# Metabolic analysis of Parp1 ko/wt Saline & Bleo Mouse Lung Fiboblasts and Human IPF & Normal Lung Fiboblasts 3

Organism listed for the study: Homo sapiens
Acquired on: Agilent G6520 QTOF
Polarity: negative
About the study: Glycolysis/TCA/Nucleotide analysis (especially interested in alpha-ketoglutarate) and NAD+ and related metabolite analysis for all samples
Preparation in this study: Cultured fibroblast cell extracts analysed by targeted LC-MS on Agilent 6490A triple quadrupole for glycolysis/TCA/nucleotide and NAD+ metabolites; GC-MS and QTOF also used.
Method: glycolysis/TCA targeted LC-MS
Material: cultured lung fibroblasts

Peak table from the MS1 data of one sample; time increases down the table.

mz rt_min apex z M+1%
581.955 24.91 5.9e2 - -
939.997 24.92 5.1e2 - -
112.985 24.94 6.7e2 - -
487.285 24.94 6.6e2 - -
306.072 24.96 7.8e2 - -
171.139 24.97 6.7e2 - -
1010.027 24.99 5.5e2 - -
314.906 25.01 5.6e2 - -
257.818 25.02 7.0e2 - -
227.198 25.02 6.2e2 - -
984.010 25.04 1.0e3 - -
248.043 25.04 9.8e2 - -
171.135 25.04 7.3e2 - -
211.928 25.04 6.9e2 - -
223.017 25.04 6.0e2 - -
129.089 25.04 5.6e2 - -
116.971 25.07 7.4e2 - -
287.908 25.09 5.1e2 - -
989.012 25.09 4.9e2 - -
274.051 25.12 5.0e2 - -
263.053 25.16 9.7e2 - -
219.845 25.17 6.2e2 - -
257.922 25.19 7.1e2 - -
325.010 25.19 5.6e2 - -
197.808 25.19 5.4e2 - -
241.216 25.22 7.7e2 - -
299.003 25.22 6.8e2 - -
116.928 25.24 5.1e2 - -
332.914 25.26 5.9e2 - -
177.036 25.26 5.6e2 - -
214.910 25.26 5.1e2 - -
259.921 25.27 5.6e2 - -
709.939 25.27 5.4e2 - -
311.905 25.27 5.1e2 - -
162.839 25.29 5.4e2 - -
270.939 25.31 5.1e2 - -
195.032 25.32 5.9e2 - -
327.016 25.32 4.9e2 - -
983.996 25.34 1.1e3 - -
177.041 25.34 6.9e2 - -
325.017 25.34 6.3e2 - -
248.043 25.36 7.7e2 - -
314.902 25.36 6.4e2 - -
785.979 25.37 6.1e2 - -
176.893 25.37 5.1e2 - -
866.003 25.39 5.9e2 - -
219.844 25.39 5.0e2 - -
581.956 25.42 5.3e2 - -
1080.007 25.44 6.7e2 - -
186.972 25.45 7.1e2 - -
284.267 25.45 6.7e2 - -
195.904 25.45 6.0e2 - -
142.022 25.49 5.9e2 - -
212.929 25.49 5.8e2 - -
882.026 25.50 6.4e2 - -
257.926 25.50 5.9e2 - -
940.004 25.50 5.7e2 - -
173.074 25.50 5.5e2 - -
1008.006 25.50 5.0e2 - -
115.074 25.54 9.6e2 - -
263.055 25.54 8.5e2 - -
272.881 25.54 7.3e2 - -
257.821 25.55 5.4e2 - -
336.897 25.57 1.1e3 - -
1008.000 25.57 8.4e2 - -
116.972 25.57 7.2e2 - -
223.019 25.57 6.4e2 - -
209.066 25.57 4.9e2 - -
197.039 25.59 1.1e3 - -
487.287 25.59 7.4e2 - -
299.006 25.60 6.3e2 - -
195.034 25.60 5.0e2 - -
257.816 25.62 5.9e2 - -
882.017 25.67 8.2e2 - -
186.971 25.67 7.2e2 - -
227.201 25.67 6.4e2 - -
121.034 25.67 5.3e2 - -
1063.021 25.69 8.5e2 - -
305.025 25.69 7.6e2 - -
785.976 25.69 7.3e2 - -
257.926 25.69 6.5e2 - -
135.893 25.69 5.2e2 - -
197.041 25.72 8.4e2 - -
287.910 25.72 7.5e2 - -
306.074 25.72 7.4e2 - -
255.822 25.72 6.4e2 - -
313.907 25.72 5.2e2 - -
143.107 25.74 6.9e2 - -
364.890 25.74 6.4e2 - -
209.069 25.75 7.3e2 - -
299.007 25.75 7.1e2 - -
196.903 25.75 6.6e2 - -
177.035 25.75 5.8e2 - -
253.019 25.75 5.0e2 - -
248.041 25.77 7.2e2 - -
171.103 25.77 6.8e2 - -
581.953 25.79 6.5e2 - -
325.012 25.79 5.3e2 - -
197.806 25.80 5.8e2 - -
192.958 25.80 5.6e2 - -
